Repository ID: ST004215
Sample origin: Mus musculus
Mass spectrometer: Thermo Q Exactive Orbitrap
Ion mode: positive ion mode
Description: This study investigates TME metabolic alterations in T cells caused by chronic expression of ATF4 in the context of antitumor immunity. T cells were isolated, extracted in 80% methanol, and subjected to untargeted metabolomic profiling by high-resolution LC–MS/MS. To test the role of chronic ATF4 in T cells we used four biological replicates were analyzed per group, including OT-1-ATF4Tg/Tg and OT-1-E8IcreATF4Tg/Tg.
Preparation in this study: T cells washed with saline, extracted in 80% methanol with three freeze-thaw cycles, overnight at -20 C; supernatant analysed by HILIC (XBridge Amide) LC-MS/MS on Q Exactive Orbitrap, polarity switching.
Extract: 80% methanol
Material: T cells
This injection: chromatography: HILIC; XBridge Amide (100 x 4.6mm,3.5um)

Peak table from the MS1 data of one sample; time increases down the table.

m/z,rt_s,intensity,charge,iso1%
218.138,1049,1.9e4,-,-
218.859,1049,1.9e4,-,-
243.157,1051,4.8e4,-,-
309.165,1051,3.7e4,-,-
200.103,1053,4.8e4,-,-
243.134,1053,2.1e4,-,-
182.092,1054,4.8e4,-,-
132.112,1054,4.5e4,-,-
369.249,1058,4.1e5,1,18
185.128,1059,1.3e5,-,-
146.159,1059,7.0e4,-,-
118.082,1059,5.4e4,-,-
132.097,1061,2.0e5,-,-
146.129,1061,2.1e4,-,-
159.076,1061,2.0e4,-,-
104.053,1061,1.8e4,-,-
133.099,1063,9.2e4,-,-
157.097,1063,6.7e4,-,-
163.112,1063,3.0e4,-,-
184.064,1063,2.8e4,-,-
168.077,1063,2.5e4,-,-
279.987,1063,2.3e4,-,-
341.987,1063,2.1e4,-,-
196.108,1063,1.9e4,-,-
308.217,1063,1.8e4,-,-
132.085,1065,4.7e4,-,-
132.098,1066,2.1e5,-,-
118.083,1066,6.3e4,-,-
162.899,1066,1.8e4,-,-
175.131,1068,2.3e4,-,-
166.054,1068,2.0e4,-,-
185.070,1068,1.8e4,-,-
132.119,1070,6.5e4,-,-
173.092,1070,3.4e4,-,-
205.097,1070,2.8e4,-,-
185.076,1072,2.6e5,-,-
206.055,1072,2.6e5,-,-
146.171,1072,9.3e4,-,-
184.082,1072,4.1e4,-,-
224.139,1072,2.2e4,-,-
201.159,1072,1.8e4,-,-
79.990,1077,5.5e5,1,3
146.159,1077,6.4e4,-,-
184.066,1077,3.1e4,-,-
175.144,1077,2.5e4,-,-
60.057,1077,2.1e4,-,-
222.029,1078,2.5e5,-,-
224.027,1078,2.5e4,-,-
184.080,1085,3.3e4,-,-
244.011,1085,2.6e4,-,-
304.097,1085,2.5e4,-,-
60.057,1085,2.2e4,-,-
341.987,1085,2.1e4,-,-
200.175,1085,1.9e4,-,-
133.061,1085,1.8e4,-,-
104.071,1087,2.3e5,-,-
262.050,1087,8.2e4,-,-
304.032,1087,2.1e4,-,-
172.108,1087,1.9e4,-,-
367.138,1087,1.9e4,-,-
193.097,1087,1.8e4,-,-
210.123,1089,2.6e4,-,-
166.080,1089,2.2e4,-,-
186.077,1092,4.1e4,-,-
132.119,1094,4.5e4,-,-
184.082,1096,3.3e4,-,-
132.097,1099,1.9e5,-,-
176.092,1099,7.1e4,-,-
184.064,1099,3.5e4,-,-
160.116,1099,1.9e4,-,-
198.209,1101,5.6e5,2,24
146.092,1101,2.4e4,-,-
396.413,1101,2.3e4,-,-
88.076,1104,5.3e5,-,-
132.119,1110,5.1e4,-,-
164.082,1110,2.0e4,-,-
129.074,1110,1.9e4,-,-
166.093,1113,2.1e4,-,-
161.071,1115,2.4e4,-,-
220.133,1115,1.9e4,-,-
118.083,1117,5.6e4,-,-
132.097,1120,2.0e5,-,-
146.159,1120,8.4e4,-,-
132.120,1120,5.5e4,-,-
84.057,1120,3.1e4,-,-
196.181,1120,2.8e4,-,-
184.065,1120,2.4e4,-,-
247.166,1120,2.3e4,-,-
394.288,1120,2.2e4,-,-
201.159,1120,1.9e4,-,-
147.055,1120,1.9e4,-,-
225.207,1122,6.1e4,-,-
193.097,1122,2.3e4,-,-
60.058,1122,2.0e4,-,-
239.149,1123,2.6e4,-,-
146.185,1125,2.9e4,-,-
184.081,1125,2.7e4,-,-
338.161,1125,1.8e4,-,-
132.085,1127,6.2e4,-,-
224.185,1127,1.9e4,-,-
229.118,1127,1.8e4,-,-
83.063,1130,2.7e4,-,-
148.097,1134,7.1e4,-,-
168.113,1134,2.1e4,-,-
132.097,1136,1.8e5,-,-
184.064,1137,2.0e4,-,-
146.159,1139,9.3e4,-,-
176.875,1139,3.9e4,-,-
286.237,1141,1.8e4,-,-
133.099,1142,7.0e4,-,-
146.160,1146,8.7e4,-,-
118.083,1148,5.7e4,-,-
104.107,1149,8.0e4,-,-
141.066,1149,7.0e4,-,-
135.084,1149,4.5e4,-,-
80.993,1149,2.2e4,-,-
146.087,1149,1.8e4,-,-
213.113,1149,1.8e4,-,-
84.057,1151,3.2e4,-,-
146.175,1151,2.6e4,-,-
105.102,1151,2.2e4,-,-
156.080,1151,1.8e4,-,-
171.185,1153,6.0e4,-,-
146.176,1153,2.2e4,-,-
118.092,1153,2.1e4,-,-
153.065,1155,1.8e4,-,-
148.088,1156,3.6e4,-,-
212.852,1156,2.4e4,-,-
179.126,1158,2.4e4,-,-
146.152,1158,2.0e4,-,-
180.076,1160,2.2e4,-,-
274.274,1160,2.0e4,-,-
132.097,1163,1.8e5,-,-
133.099,1163,8.4e4,-,-
266.151,1163,2.1e4,-,-
141.138,1163,1.9e4,-,-
166.079,1163,1.9e4,-,-
146.159,1165,8.7e4,-,-
98.919,1165,2.1e4,-,-
201.159,1165,2.0e4,-,-
198.209,1167,4.4e5,2,20
132.111,1167,4.1e4,-,-
192.138,1167,2.6e4,-,-
218.211,1167,2.4e4,-,-
178.122,1175,1.5e5,-,-
210.100,1175,2.3e4,-,-
153.065,1175,1.9e4,-,-
230.140,1177,4.4e5,-,-
132.097,1177,1.6e5,-,-
126.074,1177,8.8e4,-,-
144.982,1177,5.3e4,-,-
146.980,1177,2.1e4,-,-
146.075,1177,2.0e4,-,-
105.042,1179,5.2e5,-,-
183.124,1179,2.9e4,-,-
217.104,1181,3.9e4,-,-
153.065,1181,1.9e4,-,-
163.123,1182,1.9e4,-,-
176.139,1184,6.1e4,-,-
84.057,1184,3.5e4,-,-
256.175,1186,4.6e4,-,-
120.102,1186,2.6e4,-,-
396.413,1186,1.9e4,-,-
236.122,1186,1.8e4,-,-
147.084,1188,1.8e5,-,-
132.119,1189,4.0e4,-,-
240.144,1191,2.8e4,-,-
102.066,1193,2.6e4,-,-
159.076,1193,2.1e4,-,-
132.115,1193,2.1e4,-,-
108.068,1194,2.5e4,-,-
153.065,1194,2.0e4,-,-
150.112,1196,1.4e5,-,-
133.107,1198,4.2e4,-,-
132.098,1200,1.5e5,-,-
146.160,1200,9.0e4,-,-
118.083,1200,4.3e4,-,-
167.101,1200,2.2e4,-,-
220.133,1200,2.2e4,-,-
173.078,1201,4.8e4,-,-
189.052,1203,4.2e4,-,-
60.058,1203,2.6e4,-,-
195.122,1205,2.3e5,1,9
83.058,1205,4.0e4,-,-
254.159,1205,2.1e4,-,-
156.113,1205,2.0e4,-,-
146.075,1205,2.0e4,-,-
127.050,1207,2.9e4,-,-
252.971,1212,1.8e4,-,-
308.217,1214,2.9e4,-,-
206.027,1214,2.1e4,-,-
245.233,1215,9.8e4,-,-
213.207,1215,7.6e4,-,-
231.218,1215,3.0e4,-,-
192.159,1215,2.8e4,-,-
215.223,1215,2.7e4,-,-
75.092,1215,2.0e4,-,-
208.075,1215,1.8e4,-,-
165.051,1217,4.8e5,1,4
183.061,1217,1.5e5,1,13
206.077,1217,1.4e5,-,-
227.069,1217,4.6e4,-,-
257.233,1217,3.6e4,-,-
233.078,1217,2.6e4,-,-
212.851,1217,2.5e4,-,-
60.058,1217,2.4e4,-,-
210.100,1217,2.1e4,-,-
194.117,1219,2.3e5,-,-
162.112,1219,1.0e5,-,-
174.896,1219,8.0e4,-,-
146.173,1219,5.8e4,-,-
133.099,1219,4.9e4,-,-
103.086,1219,4.8e4,-,-
263.027,1219,3.8e4,-,-
199.090,1219,3.6e4,-,-
154.044,1219,3.1e4,-,-
202.056,1219,2.8e4,-,-
142.948,1219,2.4e4,-,-
278.880,1219,2.3e4,-,-
256.898,1219,2.1e4,-,-
146.153,1219,2.1e4,-,-
217.118,1219,2.1e4,-,-
294.854,1219,2.0e4,-,-
146.087,1219,1.8e4,-,-
236.149,1221,2.7e5,1,9
146.159,1221,1.6e5,-,-
146.170,1221,1.3e5,-,-
60.064,1221,8.9e4,-,-
224.088,1221,5.8e4,-,-
222.112,1221,5.7e4,-,-
166.051,1221,4.8e4,-,-
260.044,1221,3.4e4,-,-
164.128,1221,2.6e4,-,-
199.039,1221,2.2e4,-,-
144.982,1221,1.9e4,-,-
225.072,1222,3.9e5,1,10
147.162,1222,2.4e5,-,-
241.049,1222,1.9e5,1,11
113.107,1222,1.9e5,-,-
76.076,1222,1.5e5,-,-
184.045,1222,1.5e5,-,-
139.050,1222,1.4e5,-,-
61.029,1222,1.3e5,-,-
200.023,1222,1.0e5,-,-
112.112,1222,9.4e4,-,-
134.117,1222,6.0e4,-,-
202.107,1222,5.1e4,-,-
148.171,1222,5.0e4,-,-
243.082,1222,4.6e4,-,-
146.118,1222,4.1e4,-,-
190.107,1222,3.7e4,-,-
262.050,1222,3.6e4,-,-
190.143,1222,3.6e4,-,-
231.133,1222,3.3e4,-,-
244.066,1222,3.2e4,-,-
211.107,1222,2.7e4,-,-
141.113,1222,2.4e4,-,-
124.024,1222,2.2e4,-,-
201.072,1222,2.1e4,-,-
252.144,1222,2.0e4,-,-
146.179,1222,1.9e4,-,-
152.047,1224,9.7e4,-,-
195.113,1224,7.5e4,-,-
204.123,1224,7.5e4,-,-
213.123,1228,9.3e4,-,-
132.077,1229,2.0e4,-,-
84.044,1233,4.9e4,-,-
150.058,1235,3.7e5,-,-
139.086,1235,3.2e5,-,-
136.076,1235,2.3e5,-,-
133.099,1235,3.7e4,-,-
142.086,1235,3.3e4,-,-
176.128,1235,3.1e4,-,-
132.120,1235,2.9e4,-,-
146.075,1235,2.0e4,-,-
132.097,1240,9.8e4,-,-
79.021,1242,2.5e4,-,-
199.180,1245,4.0e5,1,12
197.128,1245,2.5e5,1,11
151.096,1245,1.7e5,-,-
211.144,1245,1.2e5,-,-
180.159,1245,6.6e4,-,-
158.081,1245,6.0e4,-,-
174.076,1245,4.5e4,-,-
216.121,1245,4.3e4,-,-
202.144,1245,3.5e4,-,-
288.195,1245,3.4e4,-,-
196.118,1245,2.9e4,-,-
163.111,1245,2.6e4,-,-
140.090,1245,2.5e4,-,-
132.120,1245,2.3e4,-,-
98.060,1245,2.1e4,-,-
129.066,1247,1.0e5,-,-
128.107,1247,5.0e4,-,-
218.138,1247,2.4e4,-,-
153.066,1249,2.1e4,-,-
154.061,1251,3.1e4,-,-
216.159,1251,2.1e4,-,-
246.133,1251,1.9e4,-,-
86.060,1253,1.5e5,-,-
183.113,1253,1.1e5,-,-
169.097,1253,8.5e4,-,-
155.081,1253,7.3e4,-,-
114.091,1253,7.2e4,-,-
213.159,1253,4.3e4,-,-
244.190,1253,2.0e4,-,-
125.043,1253,1.8e4,-,-
188.091,1254,6.2e4,-,-
182.117,1254,2.2e4,-,-
146.159,1261,8.8e4,-,-
188.128,1261,7.9e4,-,-
186.112,1261,6.1e4,-,-
272.185,1261,5.0e4,-,-
242.175,1261,3.8e4,-,-
118.082,1261,2.9e4,-,-
135.080,1261,2.2e4,-,-
172.096,1263,1.6e5,-,-
172.152,1263,1.4e5,-,-
174.112,1263,8.2e4,-,-
160.097,1263,7.6e4,-,-
198.209,1263,6.9e4,-,-
181.097,1263,5.4e4,-,-
212.164,1263,3.1e4,-,-
138.055,1263,3.0e4,-,-
137.071,1265,7.2e4,-,-
135.101,1265,5.3e4,-,-
137.079,1265,2.2e4,-,-
230.175,1265,1.9e4,-,-
154.086,1267,6.3e4,-,-
152.128,1267,2.1e4,-,-
103.050,1267,2.0e4,-,-
185.117,1267,1.9e4,-,-
156.102,1269,4.1e4,-,-
132.120,1269,2.2e4,-,-
118.083,1270,2.7e4,-,-
133.099,1272,2.9e4,-,-
69.045,1276,4.7e5,-,-
111.055,1276,9.2e4,-,-
286.237,1276,1.9e4,-,-
79.990,1279,4.6e5,-,-
77.071,1281,6.9e4,-,-
200.128,1281,3.7e4,-,-
213.102,1281,2.1e4,-,-
118.082,1283,2.4e4,-,-
228.123,1283,2.2e4,-,-
102.066,1283,2.0e4,-,-
132.110,1283,1.9e4,-,-
228.232,1285,1.9e4,-,-
151.086,1288,1.6e5,-,-
168.123,1288,1.5e5,-,-
167.093,1288,8.4e4,-,-
131.081,1288,7.5e4,-,-
112.076,1288,3.3e4,-,-
133.099,1288,3.3e4,-,-
214.143,1288,2.3e4,-,-
146.087,1290,1.9e4,-,-
69.045,1297,4.5e5,-,-
128.071,1304,2.7e5,1,8
118.083,1304,2.4e4,-,-
172.133,1314,4.5e4,-,-
126.091,1315,3.7e4,-,-
212.128,1321,1.8e4,-,-
79.990,1328,5.4e5,-,-
146.159,1328,8.9e4,-,-
69.045,1330,4.7e5,-,-
146.185,1330,2.7e4,-,-
146.176,1330,2.0e4,-,-
180.102,1332,2.7e4,-,-
296.305,1337,2.8e4,-,-
148.656,1342,4.5e4,-,-
198.209,1344,7.6e4,2,23
168.102,1344,1.9e4,-,-
146.159,1350,9.8e4,-,-
146.175,1350,2.5e4,-,-
168.122,1352,1.1e5,-,-
69.045,1362,5.4e5,-,-
88.112,1362,4.8e5,-,-
118.090,1364,1.9e4,-,-
122.945,1366,2.3e4,-,-
132.121,1366,2.2e4,-,-
132.085,1366,1.8e4,-,-
144.102,1368,1.6e5,1,10
146.160,1375,8.9e4,-,-
132.097,1375,5.0e4,-,-
132.097,1390,4.8e4,-,-
148.657,1391,2.0e4,-,-
168.122,1395,8.8e4,-,-
69.045,1397,4.9e5,-,-
146.159,1397,8.4e4,-,-
132.097,1401,4.1e4,-,-
129.138,1422,3.9e5,-,-
198.209,1422,5.1e4,-,-
178.122,1424,1.6e5,1,12
132.097,1432,4.1e4,-,-
229.202,1434,6.1e4,-,-
146.145,1435,2.0e4,-,-
123.055,1437,5.2e5,-,-
160.075,1439,4.2e5,-,-
179.118,1439,2.0e5,-,-
96.044,1439,1.3e5,-,-
